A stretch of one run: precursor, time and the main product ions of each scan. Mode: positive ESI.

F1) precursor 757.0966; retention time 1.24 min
strong (>30%): 644.010
medium (5-30%): 136.073 645.011
weak (<5%): 140.070 646.010

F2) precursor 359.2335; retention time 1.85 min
strong (>30%): 246.148
medium (5-30%): 100.113 237.145 247.151 249.158 265.123 283.132 301.145
weak (<5%): 266.127 311.128

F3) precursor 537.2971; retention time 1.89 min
strong (>30%): 311.128 329.139
medium (5-30%): 265.122 283.134 301.143 312.131 330.142 491.292 492.295
weak (<5%): 249.155

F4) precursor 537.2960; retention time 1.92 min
strong (>30%): 311.128 329.139
medium (5-30%): 249.157 265.123 283.133 301.141 312.131 330.140 491.290 492.291

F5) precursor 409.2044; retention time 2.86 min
strong (>30%): 391.195 409.204
medium (5-30%): 341.238 392.198

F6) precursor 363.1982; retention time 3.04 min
strong (>30%): 361.183 363.198

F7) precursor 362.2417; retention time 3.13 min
strong (>30%): 362.242

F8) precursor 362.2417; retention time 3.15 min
strong (>30%): 362.241

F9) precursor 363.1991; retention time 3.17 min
strong (>30%): 362.242 363.199
medium (5-30%): 363.244

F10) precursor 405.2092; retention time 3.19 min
strong (>30%): 405.209

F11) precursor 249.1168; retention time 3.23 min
strong (>30%): 100.991 145.016 161.064 163.027 183.077 189.043 207.053 227.104 233.069 249.118

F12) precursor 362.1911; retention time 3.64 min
strong (>30%): 362.190
medium (5-30%): 89.060 133.085 233.069 277.096 359.684
weak (<5%): 163.028 189.043 359.182 360.185

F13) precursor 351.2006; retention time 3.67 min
strong (>30%): 89.059 133.086 177.111
medium (5-30%): 73.029 221.137 243.120 349.183
weak (<5%): 134.091 217.107 261.132

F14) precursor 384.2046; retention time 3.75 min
strong (>30%): 384.206
medium (5-30%): 89.060 133.088 163.029
weak (<5%): 134.088 145.017 218.093 233.071 251.078 359.686

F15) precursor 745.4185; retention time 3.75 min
strong (>30%): 745.419
weak (<5%): 588.413 743.403

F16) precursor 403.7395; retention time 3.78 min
strong (>30%): 89.059 133.085 177.113 189.044 233.070 251.081 277.096 381.198
medium (5-30%): 207.054 240.112

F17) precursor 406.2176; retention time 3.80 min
strong (>30%): 406.218
medium (5-30%): 89.059 403.710
weak (<5%): 133.085 177.111 207.055 277.094 321.124 381.697 403.205

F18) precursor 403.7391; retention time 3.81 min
strong (>30%): 89.059 102.068 133.087 145.015 163.030 177.111 233.071 240.108 251.080 331.172

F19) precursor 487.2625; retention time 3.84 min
strong (>30%): 487.262
medium (5-30%): 89.061 265.084 393.209 428.226 437.240 481.278 484.257 485.255
weak (<5%): 400.704

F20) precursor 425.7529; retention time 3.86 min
strong (>30%): 89.058 102.066 133.086 144.076 177.113 201.110 233.074 303.113 365.145 403.209

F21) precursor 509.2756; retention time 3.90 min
strong (>30%): 133.086 509.274
medium (5-30%): 89.062 145.085 177.112 187.096 437.231 450.242 481.256 506.761

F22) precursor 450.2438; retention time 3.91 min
strong (>30%): 450.244
medium (5-30%): 89.060 133.087 447.234
weak (<5%): 177.113 207.054 218.097 251.084 277.095 447.740

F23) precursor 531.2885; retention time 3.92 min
strong (>30%): 531.288
medium (5-30%): 528.279
weak (<5%): 89.059 133.086 393.211 437.237 481.262 493.260 528.784 529.281

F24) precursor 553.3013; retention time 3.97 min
strong (>30%): 553.301
medium (5-30%): 550.295
weak (<5%): 133.086 393.209 437.236 481.264 493.266 537.284 550.795 551.294

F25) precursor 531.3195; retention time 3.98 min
strong (>30%): 494.272 494.771
medium (5-30%): 89.059 133.086 177.112 495.269 495.777
weak (<5%): 87.044 145.081 496.267

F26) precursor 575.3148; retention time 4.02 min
strong (>30%): 575.314
medium (5-30%): 572.306
weak (<5%): 89.060 133.087 393.208 481.261 525.286 537.283 572.804 573.307

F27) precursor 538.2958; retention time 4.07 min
strong (>30%): 538.296
weak (<5%): 89.059 133.085 144.076 166.090 177.112 221.138 535.290 535.786 536.287

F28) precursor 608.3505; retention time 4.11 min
strong (>30%): 89.059 133.084 437.236 493.266 525.285

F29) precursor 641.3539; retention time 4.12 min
strong (>30%): 641.354
medium (5-30%): 638.345
weak (<5%): 89.059 133.085 481.260 525.288 569.314 613.343 638.848 639.344

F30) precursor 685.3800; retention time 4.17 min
strong (>30%): 685.380
medium (5-30%): 682.371
weak (<5%): 89.060 133.085 481.261 525.286 569.315 613.342 682.874 683.370

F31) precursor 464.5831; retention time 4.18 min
strong (>30%): 462.911
medium (5-30%): 89.060 133.087 189.042 233.070 277.096 405.209 437.239 438.237 449.235

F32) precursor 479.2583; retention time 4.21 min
strong (>30%): 479.258
medium (5-30%): 89.060 133.087 233.069 251.078 277.096 449.235 477.253
weak (<5%): 177.112 405.211

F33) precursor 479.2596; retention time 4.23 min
strong (>30%): 89.060 133.087 477.257 479.258
medium (5-30%): 144.078 177.112 437.236 449.236 476.321 477.585

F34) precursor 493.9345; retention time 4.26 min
strong (>30%): 493.935
medium (5-30%): 89.059 133.085 177.112 233.071 437.238 481.259 491.282 491.930 492.263

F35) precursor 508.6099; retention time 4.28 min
strong (>30%): 508.610
medium (5-30%): 89.060 133.085 177.112 393.212 437.233 481.262 493.262 506.603 506.938

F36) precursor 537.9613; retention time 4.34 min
strong (>30%): 537.960
medium (5-30%): 89.060 133.085 144.076 177.112 437.230 449.230 525.288 535.953 536.287

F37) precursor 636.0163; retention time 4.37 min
strong (>30%): 636.015
medium (5-30%): 89.060 133.087 177.112 481.265 525.285 569.317 613.341 634.008 634.342

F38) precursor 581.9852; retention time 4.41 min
strong (>30%): 581.987
medium (5-30%): 89.059 579.982 580.318
weak (<5%): 133.085 144.078 177.113 481.276 525.295 569.313

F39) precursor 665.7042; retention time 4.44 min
strong (>30%): 431.179
medium (5-30%): 133.085 425.160 432.182
weak (<5%): 89.061 177.111 426.166 433.184 663.362 665.695

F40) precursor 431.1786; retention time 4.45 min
strong (>30%): 431.178
medium (5-30%): 124.937 287.063
weak (<5%): 142.948 185.115 186.118 288.067

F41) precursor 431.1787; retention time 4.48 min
strong (>30%): 431.178
medium (5-30%): 124.937 185.114 287.063
weak (<5%): 288.067

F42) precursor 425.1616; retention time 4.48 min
strong (>30%): 425.160
medium (5-30%): 162.947 171.100 217.063 275.103 281.045 299.058 317.064 325.074
weak (<5%): 307.063

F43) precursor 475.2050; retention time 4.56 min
strong (>30%): 475.204
medium (5-30%): 201.111 229.141 287.065

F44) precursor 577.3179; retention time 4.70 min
strong (>30%): 577.320
medium (5-30%): 575.302

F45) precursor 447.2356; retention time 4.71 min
strong (>30%): 447.239
medium (5-30%): 215.126 317.177

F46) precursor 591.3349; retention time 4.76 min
strong (>30%): 591.334
medium (5-30%): 199.133
weak (<5%): 215.126

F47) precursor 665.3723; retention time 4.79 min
strong (>30%): 665.370
medium (5-30%): 622.034

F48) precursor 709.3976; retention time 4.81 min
strong (>30%): 709.398
weak (<5%): 707.382

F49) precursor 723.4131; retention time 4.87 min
strong (>30%): 723.413
medium (5-30%): 199.134 215.128
weak (<5%): 89.057 121.075 133.087 720.409

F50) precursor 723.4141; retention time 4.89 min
strong (>30%): 723.413
medium (5-30%): 133.084 149.022 199.134 215.129

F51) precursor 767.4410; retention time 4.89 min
strong (>30%): 767.439
medium (5-30%): 199.132 215.127
weak (<5%): 765.421

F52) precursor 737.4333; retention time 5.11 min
strong (>30%): 737.429
medium (5-30%): 213.150 734.426
weak (<5%): 735.427

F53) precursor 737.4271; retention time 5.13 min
strong (>30%): 737.430
medium (5-30%): 213.146
weak (<5%): 351.211 695.389 734.429 735.404

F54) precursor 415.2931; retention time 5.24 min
strong (>30%): 415.293
weak (<5%): 386.163

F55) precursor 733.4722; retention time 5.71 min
strong (>30%): 733.472
medium (5-30%): 323.260
weak (<5%): 324.260 561.290 701.419 730.450 731.421

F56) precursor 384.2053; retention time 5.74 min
strong (>30%): 149.022 175.015 331.128
medium (5-30%): 121.028 137.132 148.037 165.064 166.049 275.065 284.166

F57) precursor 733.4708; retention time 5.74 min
strong (>30%): 733.467
medium (5-30%): 323.259 730.434 731.448

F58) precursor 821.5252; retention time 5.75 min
strong (>30%): 821.522
medium (5-30%): 819.498
weak (<5%): 133.086 323.259 324.266 789.464 818.491

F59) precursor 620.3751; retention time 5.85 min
strong (>30%): 477.991 540.006 558.018
medium (5-30%): 331.956 393.971 413.978 415.972 455.986 475.994 541.010

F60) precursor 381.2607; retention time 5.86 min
strong (>30%): 171.062 381.261
medium (5-30%): 105.033 122.058 137.132 149.024 173.080 258.184
weak (<5%): 172.066 284.159

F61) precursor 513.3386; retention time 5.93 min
strong (>30%): 513.340
medium (5-30%): 215.090 303.141 511.331
weak (<5%): 171.061 217.104 287.060 304.147 305.154 409.288

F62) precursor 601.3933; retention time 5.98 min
strong (>30%): 601.392
medium (5-30%): 259.115 303.141 599.378
weak (<5%): 215.089 262.926 347.172 391.212 598.360 598.860

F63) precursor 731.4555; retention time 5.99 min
strong (>30%): 731.452
medium (5-30%): 262.916 729.432
weak (<5%): 185.152

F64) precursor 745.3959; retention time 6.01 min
strong (>30%): 745.394
weak (<5%): 743.429

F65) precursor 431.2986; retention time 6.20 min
strong (>30%): 431.299
medium (5-30%): 361.233 371.159 373.223
weak (<5%): 355.221

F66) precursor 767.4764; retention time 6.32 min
strong (>30%): 767.474
medium (5-30%): 765.418
weak (<5%): 133.083 700.083 744.116 765.950

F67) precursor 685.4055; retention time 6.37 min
strong (>30%): 685.404
medium (5-30%): 89.060 133.088 216.919 307.264 641.380 641.726 683.394
weak (<5%): 158.963 177.110

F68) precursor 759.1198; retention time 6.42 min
strong (>30%): 759.115
medium (5-30%): 140.068 216.921 226.949 307.259 644.011 701.399 715.092 715.432 757.451

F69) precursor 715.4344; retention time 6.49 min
strong (>30%): 715.434
weak (<5%): 90.061 133.084 226.952 307.263 646.379 675.748 690.075 690.410 712.930

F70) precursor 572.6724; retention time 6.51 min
strong (>30%): 572.672
medium (5-30%): 307.263 570.665 570.996
weak (<5%): 67.056 89.059 133.088 263.237 525.288 569.318

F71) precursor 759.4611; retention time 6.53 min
strong (>30%): 759.460
medium (5-30%): 307.262
weak (<5%): 89.060 133.085 177.112 308.271 693.421 693.923 756.445 756.958

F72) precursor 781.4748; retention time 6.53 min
strong (>30%): 781.473
medium (5-30%): 307.263
weak (<5%): 89.059 133.085 177.112 308.264 715.433 715.937 778.462 778.966

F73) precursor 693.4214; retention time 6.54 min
strong (>30%): 693.421
medium (5-30%): 307.263 690.073 690.406 690.742 691.077
weak (<5%): 133.087 308.265 646.385 691.410

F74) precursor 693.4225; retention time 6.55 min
strong (>30%): 690.411 693.421
medium (5-30%): 307.265 690.075 690.743 691.077
weak (<5%): 133.087 675.398 675.727 691.414

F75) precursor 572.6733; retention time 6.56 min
strong (>30%): 572.672
medium (5-30%): 89.060 177.110 307.261 308.268 542.340 570.660 570.994
weak (<5%): 133.087 528.648

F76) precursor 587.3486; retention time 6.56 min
strong (>30%): 587.349
medium (5-30%): 133.085 307.263 585.340
weak (<5%): 89.062 109.100 177.111 558.020 584.357 585.673

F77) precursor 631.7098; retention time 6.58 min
strong (>30%): 631.708
medium (5-30%): 307.262 587.688
weak (<5%): 89.061 133.084 177.112 587.346 588.010 629.367 629.695

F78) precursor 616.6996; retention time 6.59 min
strong (>30%): 477.989 540.005 558.014 616.696
medium (5-30%): 307.263 373.967 393.972 415.976 455.984 475.996

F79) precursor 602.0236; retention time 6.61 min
strong (>30%): 213.186 602.023
medium (5-30%): 200.953 307.267 371.164

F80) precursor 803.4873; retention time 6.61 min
strong (>30%): 803.487
medium (5-30%): 307.264 737.451 738.463
weak (<5%): 158.971 300.196 800.494 800.963 801.492 801.979

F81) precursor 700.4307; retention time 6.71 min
strong (>30%): 700.428
medium (5-30%): 307.264
weak (<5%): 144.076 226.950 308.271 343.229 634.386 634.896 643.373 644.005

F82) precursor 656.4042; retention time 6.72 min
strong (>30%): 656.403
medium (5-30%): 307.264
weak (<5%): 133.085 308.266 343.223 590.368 590.864 599.349 599.858 653.903

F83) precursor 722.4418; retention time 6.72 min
strong (>30%): 722.440
medium (5-30%): 343.221 656.404 656.906
weak (<5%): 177.111 307.263 590.361 657.404 657.910 719.917

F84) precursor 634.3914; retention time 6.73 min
strong (>30%): 634.390
weak (<5%): 133.086 177.112 307.264 308.267 568.350 568.852 577.338 631.386 631.877

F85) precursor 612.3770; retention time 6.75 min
strong (>30%): 612.377
medium (5-30%): 307.262
weak (<5%): 89.059 200.955 308.265 524.320 546.337 546.841 555.312 610.365

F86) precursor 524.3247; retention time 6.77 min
strong (>30%): 524.324
medium (5-30%): 307.263
weak (<5%): 89.060 95.085 121.098 177.112 245.223 308.261 467.256 521.310

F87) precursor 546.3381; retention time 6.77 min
strong (>30%): 546.337
medium (5-30%): 307.260
weak (<5%): 133.086 151.099 177.112 216.921 308.265 529.336 543.371 544.317

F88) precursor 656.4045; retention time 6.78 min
strong (>30%): 656.403
medium (5-30%): 307.261
weak (<5%): 89.059 133.088 308.264 309.269 590.363 590.864 591.372 653.404

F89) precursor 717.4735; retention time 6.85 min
strong (>30%): 717.476
weak (<5%): 158.961 226.950 227.201 651.389 651.903 652.401 714.747 714.914

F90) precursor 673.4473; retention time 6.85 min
strong (>30%): 673.448
weak (<5%): 89.061 133.085 200.955 227.201 336.925 607.367 607.863

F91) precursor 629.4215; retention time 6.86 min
strong (>30%): 227.200
medium (5-30%): 140.069 228.202 563.342 563.847 626.384 626.870

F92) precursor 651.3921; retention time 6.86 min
strong (>30%): 651.391
medium (5-30%): 227.200 307.262 585.356 585.853
weak (<5%): 308.263 585.409 586.363 649.448

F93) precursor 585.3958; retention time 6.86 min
strong (>30%): 227.200
medium (5-30%): 89.059 133.085 228.204 519.321 519.821

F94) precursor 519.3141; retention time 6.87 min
strong (>30%): 519.313
medium (5-30%): 227.201
weak (<5%): 89.059 133.086 228.204 516.808

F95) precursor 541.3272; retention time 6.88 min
strong (>30%): 541.326
medium (5-30%): 227.200
weak (<5%): 133.085 228.203 475.287

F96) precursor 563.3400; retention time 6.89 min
strong (>30%): 563.340
medium (5-30%): 227.202 497.301 497.801
weak (<5%): 133.085 228.204 453.275 475.287 498.302 505.285

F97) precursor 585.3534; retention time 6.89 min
strong (>30%): 585.353
medium (5-30%): 227.202 453.273 475.290 497.295 519.312 519.818
weak (<5%): 475.793 483.274 497.802

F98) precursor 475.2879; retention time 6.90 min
strong (>30%): 475.287
medium (5-30%): 227.201
weak (<5%): 89.060 133.086 174.073 196.086 228.204 472.279 472.779 473.278

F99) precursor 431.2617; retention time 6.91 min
strong (>30%): 227.200 431.261
medium (5-30%): 89.059 133.086 196.086 228.203 428.754
weak (<5%): 174.072 207.055 428.253

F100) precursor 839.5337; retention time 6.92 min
strong (>30%): 839.534
weak (<5%): 227.201

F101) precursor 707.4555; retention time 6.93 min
strong (>30%): 707.456
weak (<5%): 707.811 707.904

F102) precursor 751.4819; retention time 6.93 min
strong (>30%): 751.482
weak (<5%): 751.848

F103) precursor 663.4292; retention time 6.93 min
strong (>30%): 663.430
weak (<5%): 663.774 663.864

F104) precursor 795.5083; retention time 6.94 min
strong (>30%): 795.508
weak (<5%): 663.429

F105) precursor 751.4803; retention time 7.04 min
strong (>30%): 751.481
medium (5-30%): 226.950
weak (<5%): 216.923 708.083 715.438 715.934

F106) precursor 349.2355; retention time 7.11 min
strong (>30%): 349.235
medium (5-30%): 349.185

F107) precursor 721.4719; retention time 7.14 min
strong (>30%): 721.470
medium (5-30%): 140.068 200.954 216.919
weak (<5%): 307.266

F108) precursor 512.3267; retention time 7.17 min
strong (>30%): 512.324
medium (5-30%): 287.064
weak (<5%): 509.310

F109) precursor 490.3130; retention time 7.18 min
strong (>30%): 490.309
medium (5-30%): 158.963 226.956 265.081 487.321 488.367
weak (<5%): 487.378 488.298 488.331

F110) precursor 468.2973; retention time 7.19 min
strong (>30%): 468.297
medium (5-30%): 194.938

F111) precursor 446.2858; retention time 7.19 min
strong (>30%): 446.285
medium (5-30%): 443.324 444.340

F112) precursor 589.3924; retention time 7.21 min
strong (>30%): 589.392
weak (<5%): 192.920

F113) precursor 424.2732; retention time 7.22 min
strong (>30%): 424.272
medium (5-30%): 324.322

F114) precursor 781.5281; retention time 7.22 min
strong (>30%): 781.529
weak (<5%): 158.965 216.921 307.264 738.114 738.435

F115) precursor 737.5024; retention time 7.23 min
strong (>30%): 737.501
weak (<5%): 128.953 158.963 200.954

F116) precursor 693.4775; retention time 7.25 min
strong (>30%): 693.475
weak (<5%): 216.923 226.950 303.233 670.394 691.461

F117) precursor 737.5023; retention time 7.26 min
strong (>30%): 737.501
medium (5-30%): 200.953 226.952 735.435
weak (<5%): 307.265 694.744

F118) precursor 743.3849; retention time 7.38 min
strong (>30%): 743.385
medium (5-30%): 200.952
weak (<5%): 216.921 307.265 336.926

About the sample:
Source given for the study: Marine Sediment
Mass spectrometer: impact
Method: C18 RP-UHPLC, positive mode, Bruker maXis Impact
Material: marine reef sediment
Extract: 50% methanol
Data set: SEED Sediment Samples Dec 2018
